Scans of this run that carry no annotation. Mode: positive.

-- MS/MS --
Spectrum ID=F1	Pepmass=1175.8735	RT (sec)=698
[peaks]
146.9775=9
184.0737=67
185.0768=12
723.4712=11
724.4851=6
749.4577=6
749.5008=11
750.5209=6
760.5812=17
761.5779=14
782.4396=14
782.5678=97
783.4400=6
783.5311=38
783.5759=54
784.3718=7
784.4467=7
784.5724=10
786.5942=35
787.6027=21
808.3267=7
808.3845=8
808.4861=23
808.5854=100
809.5825=46
810.5961=15
832.5550=11
833.5695=6
834.5482=5
850.5562=7
1012.6133=6

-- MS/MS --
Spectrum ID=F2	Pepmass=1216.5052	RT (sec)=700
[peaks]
121.1061=2
146.9364=3
146.9806=10
184.0670=5
185.0798=3
625.5082=8
626.4951=5
670.5982=3
723.4434=3
723.4860=4
723.5295=3
749.3807=3
749.5095=21
750.5219=6
773.5221=5
774.5113=3
780.5876=3
782.5542=15
783.5801=6
808.4426=4
808.5765=100
809.4547=5
809.5883=44
810.5905=16
832.1360=3
832.5592=12
833.5824=7
834.5709=5
834.6055=6
835.6044=3
851.5946=3
876.5135=7
876.5699=14
877.5809=9
1013.3210=2
1080.5239=3

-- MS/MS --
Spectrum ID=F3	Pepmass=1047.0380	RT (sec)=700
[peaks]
554.9732=5
749.5007=7
779.5193=5
782.5527=22
783.5875=7
808.5808=100
809.4590=7
809.5877=42
810.5798=12
811.5364=9
850.5508=5
873.5304=5
876.4411=6
876.5258=21
876.5554=24
877.4814=8
877.5666=11
878.5526=7
944.5605=5

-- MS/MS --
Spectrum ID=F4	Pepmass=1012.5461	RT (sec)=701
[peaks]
146.9569=3
146.9812=17
226.9494=3
603.5139=4
603.5532=4
625.5168=21
626.5056=7
749.4321=6
749.5073=27
750.4244=3
750.5132=11
751.5046=3
808.3701=2
808.5826=100
809.5876=49
810.5859=14
876.5652=5
877.5755=3

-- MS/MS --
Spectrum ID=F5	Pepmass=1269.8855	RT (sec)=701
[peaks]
143.1215=3
599.4995=3
625.5171=3
749.5073=6
750.5241=3
780.5767=3
782.5833=16
783.5394=6
784.5876=4
801.6119=4
807.8984=3
808.5808=100
809.4140=3
809.5875=37
810.3420=3
810.4667=3
810.5883=13
832.5736=5
838.7566=3
850.5614=4
858.5970=5
876.5703=27
877.5095=4
877.5732=8
878.5784=4
944.5000=3
1080.5350=3

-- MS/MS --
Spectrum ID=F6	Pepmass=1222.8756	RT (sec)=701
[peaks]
409.7573=4
749.5123=7
750.4804=4
782.4980=10
782.5648=60
783.4888=4
783.5710=18
784.5677=9
808.4238=6
808.5881=100
809.5820=62
810.5862=20
811.5882=5
832.5902=4
850.5197=11
850.6154=4
876.5673=17
877.5839=7
878.5751=5

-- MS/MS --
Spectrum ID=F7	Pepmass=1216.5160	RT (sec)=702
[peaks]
146.9834=10
184.0754=13
198.1042=5
430.9332=4
603.5412=6
625.4659=6
625.5147=16
626.4807=7
626.5246=4
627.5182=5
649.5280=5
723.4988=5
737.5320=4
749.4290=9
749.5114=20
750.5163=18
773.4984=9
780.4913=4
782.4969=4
782.5677=14
783.5320=7
808.3213=5
808.3948=8
808.4704=16
808.5807=100
809.5709=67
810.5516=13
810.6004=17
832.5886=34
833.5422=7
833.6033=12
834.5640=5
835.6122=8
858.6227=6
876.5735=11
877.5800=8

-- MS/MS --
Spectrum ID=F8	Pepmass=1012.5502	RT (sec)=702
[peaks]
146.9814=19
226.9464=3
603.5358=8
604.5333=2
625.3806=2
625.5129=21
626.5170=8
749.4172=5
749.5070=26
750.5125=14
751.4703=2
751.5176=3
808.3285=3
808.5845=100
809.4301=4
809.5901=49
810.5841=12
811.5896=2
876.5609=8
877.5676=2

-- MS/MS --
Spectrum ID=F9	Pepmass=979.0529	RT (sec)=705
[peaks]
132.9912=4
146.9736=5
329.1460=4
625.4753=4
625.5356=5
724.4825=4
749.5292=7
750.5151=7
782.5571=10
783.4966=5
783.5624=5
784.5660=5
808.4454=5
808.5859=100
809.4418=4
809.5881=45
810.4801=5
810.5508=6
810.6012=11
876.5210=11
876.5666=16
877.5077=5
877.5847=9
878.5853=4

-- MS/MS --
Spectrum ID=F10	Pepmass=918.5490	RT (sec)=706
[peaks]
146.9823=47
164.9909=4
226.9534=8
467.2209=3
467.2552=7
577.5115=10
578.4710=3
578.5458=6
599.5062=21
600.4421=5
600.5010=8
601.4965=3
603.5213=4
604.5455=3
625.5176=10
665.5207=3
721.4688=4
723.3566=4
723.4960=40
724.4541=13
724.5010=13
725.5023=6
749.5281=4
780.4952=3
780.5616=8
781.5466=3
782.2404=3
782.4228=6
782.5707=100
783.4409=3
783.5625=33
784.5624=10
808.5865=7
809.5521=5
809.6028=5
850.5740=5

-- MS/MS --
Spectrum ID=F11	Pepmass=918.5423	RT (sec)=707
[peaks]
146.9530=9
146.9833=52
158.9658=3
164.9913=4
166.1622=3
226.9482=6
270.9722=3
441.2398=3
577.5081=17
578.5409=5
597.4963=3
599.5016=29
600.4961=15
601.5368=5
625.5206=6
649.5160=3
722.5069=3
723.2943=5
723.3800=3
723.4966=44
724.4152=4
724.5081=17
725.5219=5
749.4980=3
756.5647=3
780.5477=5
782.3912=5
782.5740=100
783.4373=3
783.5688=29
784.5038=5
784.5550=14
808.5252=3
808.5855=9
809.5825=4
850.6007=3

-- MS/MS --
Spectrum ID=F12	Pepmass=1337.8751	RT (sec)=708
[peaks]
265.0658=5
625.5237=8
749.5172=6
782.5092=8
782.5632=15
783.5320=6
783.5838=10
808.2894=5
808.4398=10
808.5783=100
809.5909=63
810.5903=27
832.5842=14
833.5497=6
850.5609=8
876.3743=8
876.5732=44
877.5019=8
877.5745=18
878.5917=7
944.5530=9
945.4664=5
945.5691=6
1013.5076=5

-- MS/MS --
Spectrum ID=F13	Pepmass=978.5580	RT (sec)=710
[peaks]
604.5466=4
749.5184=8
750.4923=6
782.5725=11
783.4795=4
783.5762=5
808.3737=5
808.4156=7
808.5809=100
809.5864=52
810.5826=14
832.5885=4
833.5464=4
846.6270=3
875.5018=4
876.5057=4
876.5629=8
876.5955=10
877.5438=5
877.5858=6
944.5504=4

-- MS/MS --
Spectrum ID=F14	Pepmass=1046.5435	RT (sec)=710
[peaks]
499.8918=5
749.4839=5
749.5291=4
750.5126=5
782.4653=5
782.5706=10
808.5826=100
809.4072=6
809.5193=19
809.5761=41
810.5446=10
810.6636=5
811.5982=9
876.5706=23
877.5082=6
877.5405=6
878.4132=5
878.5345=6
944.5952=7
945.5486=5
1043.5885=4

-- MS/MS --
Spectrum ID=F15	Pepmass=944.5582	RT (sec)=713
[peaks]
146.9807=44
164.9940=5
226.9515=2
465.2365=2
524.3009=2
603.5287=16
604.5311=5
625.5161=38
626.5167=16
627.4943=3
749.3367=2
749.5063=44
750.5115=21
751.5153=6
808.3926=4
808.5802=100
809.4569=4
809.5858=55
810.5909=11
811.6049=3

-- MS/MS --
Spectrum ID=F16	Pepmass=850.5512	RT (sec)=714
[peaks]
125.1355=3
146.9819=74
147.9817=3
158.9646=3
164.9915=3
239.2258=3
465.2290=3
467.2485=3
468.2447=3
526.3304=3
577.4276=3
577.4644=5
577.5186=18
578.4832=7
578.5254=7
597.4810=5
599.5032=44
600.4962=18
601.5104=4
721.4702=3
723.3571=3
723.4906=57
724.3792=3
724.4982=24
725.4057=4
725.5069=7
780.4295=2
780.5294=4
781.5457=4
782.3214=3
782.3854=5
782.5656=100
783.5754=40
784.5723=15
785.5773=3
808.5391=3

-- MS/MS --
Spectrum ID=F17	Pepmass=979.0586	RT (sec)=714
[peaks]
164.9915=5
749.4637=9
749.5273=15
750.5094=5
782.5499=16
783.5145=4
808.3225=6
808.5889=100
809.4741=10
809.5150=10
809.5930=48
810.5162=7
810.5953=19
811.5783=6
876.5877=13
877.5743=11
944.5731=10

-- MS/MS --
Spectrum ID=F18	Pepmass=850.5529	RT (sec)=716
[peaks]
146.9822=85
147.9845=4
164.9930=9
166.0046=2
222.0174=2
226.9313=3
467.2580=3
575.4991=4
577.3906=2
577.5140=28
578.4594=4
578.5175=13
579.5210=6
599.3472=4
599.4884=39
600.4103=2
600.4969=25
601.4966=7
665.5190=3
721.4949=3
722.4332=3
723.2495=4
723.4934=61
724.4938=22
725.4512=4
725.4993=5
726.5157=3
780.5423=8
781.5596=3
782.3188=2
782.5591=100
783.4462=6
783.5731=44
784.5728=11
785.5657=4
808.5831=2

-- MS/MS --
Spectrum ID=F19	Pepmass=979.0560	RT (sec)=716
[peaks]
146.9808=6
362.9202=4
625.5037=7
724.4995=4
749.5146=13
750.5081=4
782.5300=5
782.5720=11
808.3382=5
808.5801=100
809.4374=4
809.5591=39
810.6074=8
811.6005=8
832.5174=4
876.5862=14
877.5037=4
877.5616=9
878.5656=7

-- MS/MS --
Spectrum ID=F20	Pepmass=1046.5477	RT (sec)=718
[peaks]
184.0683=6
625.4858=4
625.5256=5
649.5218=4
749.4720=8
782.5692=7
783.5675=4
808.4678=9
808.5813=100
809.4080=5
809.4637=6
809.5072=4
809.5898=40
810.5327=8
810.5947=18
832.5566=5
876.5538=17
877.5369=5
877.5848=8
944.5543=5
945.5453=4

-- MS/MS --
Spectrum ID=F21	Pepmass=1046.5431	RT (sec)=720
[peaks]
749.4993=10
782.5833=14
783.5757=8
784.5823=14
784.6310=6
808.5803=100
809.4848=10
809.5886=64
810.5825=13
811.5824=4
832.5664=9
876.5776=29
877.5089=5
877.6118=4
878.5172=4
878.5849=8

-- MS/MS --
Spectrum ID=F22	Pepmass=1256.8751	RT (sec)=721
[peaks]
722.4180=8
749.5027=6
782.3776=6
782.4697=8
782.5665=50
783.5109=7
783.5650=23
784.5721=10
808.3905=9
808.5764=100
809.4850=9
809.5924=66
810.6120=18
835.6245=6
850.5554=22
851.5620=11
876.5729=27
877.5115=6
877.5851=9
1082.5400=5

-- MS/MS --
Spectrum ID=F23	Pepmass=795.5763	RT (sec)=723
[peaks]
146.9825=37
164.9976=3
184.0054=3
184.0745=100
185.0757=3
577.4669=2
577.5207=2
599.4975=10
600.4990=8
603.5248=6
604.5129=2
613.5183=3
625.5173=15
626.4791=3
626.5229=3
627.5206=3
723.4988=16
724.5029=6
735.5005=3
737.4949=3
749.3801=2
749.5103=20
750.4384=2
750.5135=14
751.4957=3
760.5775=2
780.5605=2
782.4534=2
782.5702=25
783.5081=4
783.5666=14
784.5789=7
786.6107=11
787.6113=7
788.6218=2

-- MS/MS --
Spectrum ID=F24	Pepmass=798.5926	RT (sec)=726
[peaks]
146.9816=26
184.0732=100
185.0748=6
186.0755=4
577.5161=4
578.5229=2
599.5010=6
600.5007=4
603.5331=3
604.5286=3
625.5187=13
626.5226=7
627.5197=3
723.4929=8
724.4919=7
725.5111=2
737.4908=3
749.5137=17
750.5176=12
751.5064=2
782.5713=20
783.5773=16
784.5797=4
786.6035=18
787.6064=6
796.5740=3

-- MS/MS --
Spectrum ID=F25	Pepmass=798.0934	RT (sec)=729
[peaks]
146.9825=32
184.0729=100
185.0756=6
577.5223=3
599.4943=10
600.5015=4
603.5342=6
604.5413=3
625.5172=17
626.5211=10
723.4949=16
724.4868=6
749.5046=19
750.5096=11
751.5259=4
782.5677=36
783.5762=16
784.5680=5
786.4982=3
786.6035=18
787.6005=9
788.6057=2
796.5843=4

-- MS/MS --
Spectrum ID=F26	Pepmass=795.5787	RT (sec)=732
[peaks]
146.9821=53
164.9916=5
184.0730=100
185.0758=6
577.5165=8
578.5253=3
599.4996=18
600.5049=7
601.5026=3
603.5301=8
604.5458=2
625.5170=34
626.5201=11
627.5157=3
721.4761=2
723.4954=28
724.4969=14
725.5023=3
737.5008=3
749.5096=42
750.5123=21
751.5128=6
778.5444=3
780.5586=4
781.5563=3
782.3820=2
782.5673=83
783.5715=36
784.5781=8
785.5823=2
786.6043=21
787.6001=10
795.5715=2

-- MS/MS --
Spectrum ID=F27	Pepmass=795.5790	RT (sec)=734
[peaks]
146.9821=77
147.9892=3
164.9948=5
184.0741=75
185.0733=5
226.9516=8
465.2464=3
577.5170=11
578.5294=6
599.5032=30
600.5074=9
603.5382=9
604.5399=4
613.5248=4
625.5181=39
626.5251=14
723.4917=38
724.5056=15
725.4996=3
735.4908=4
737.5005=6
738.5246=3
749.5111=46
750.5134=24
751.5178=8
778.5413=4
780.5078=3
780.5598=7
781.5582=4
782.5659=100
783.5737=46
784.5099=3
784.5797=12
786.6002=16
787.5949=6
795.5729=4

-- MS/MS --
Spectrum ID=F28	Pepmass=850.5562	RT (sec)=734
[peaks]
146.9822=76
164.9942=6
200.9543=2
226.9520=6
239.2337=2
430.9130=2
467.2452=3
526.3271=3
577.5213=21
578.5266=9
597.4779=4
599.5026=48
600.5032=18
601.5056=3
625.5179=3
721.4667=3
723.4950=58
724.3824=3
724.4994=20
725.5118=5
780.5482=4
781.5515=4
782.3902=4
782.5676=100
783.5718=43
784.5757=12
785.5703=2
808.5870=4

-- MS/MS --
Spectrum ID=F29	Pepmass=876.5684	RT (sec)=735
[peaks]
146.9816=51
164.9922=3
200.9520=4
226.9517=7
336.9253=6
404.9135=2
430.9099=2
465.2358=2
472.9047=3
603.5328=15
604.5392=7
625.3779=3
625.5144=48
626.5206=18
627.5200=4
749.5065=50
750.5103=22
751.5195=5
808.3683=2
808.5812=100
809.4178=2
809.5833=46
810.5851=12

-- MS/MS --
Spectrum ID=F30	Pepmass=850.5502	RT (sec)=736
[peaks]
146.9818=79
158.9653=5
164.9940=5
174.9583=2
184.0680=10
200.9574=3
226.9487=15
310.9280=4
362.9255=3
378.9166=5
446.9067=5
467.2520=3
514.8940=4
577.5137=25
578.5149=8
597.4890=6
599.4995=50
600.4955=18
601.4750=3
601.5019=3
601.5328=3
608.8869=2
721.4505=2
721.4899=3
723.4897=48
724.5014=22
725.4631=3
725.5047=5
780.4946=2
780.5554=5
782.5656=100
783.4385=4
783.5680=50
784.5809=11
785.5916=3
808.5837=3

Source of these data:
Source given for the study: animalia
Instrument: maXis
Preparation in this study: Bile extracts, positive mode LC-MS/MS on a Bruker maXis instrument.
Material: bile
Method: positive mode LC-MS/MS, maXis
Title: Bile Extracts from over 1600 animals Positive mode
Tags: Bile Acids, Animals, Bile Salts
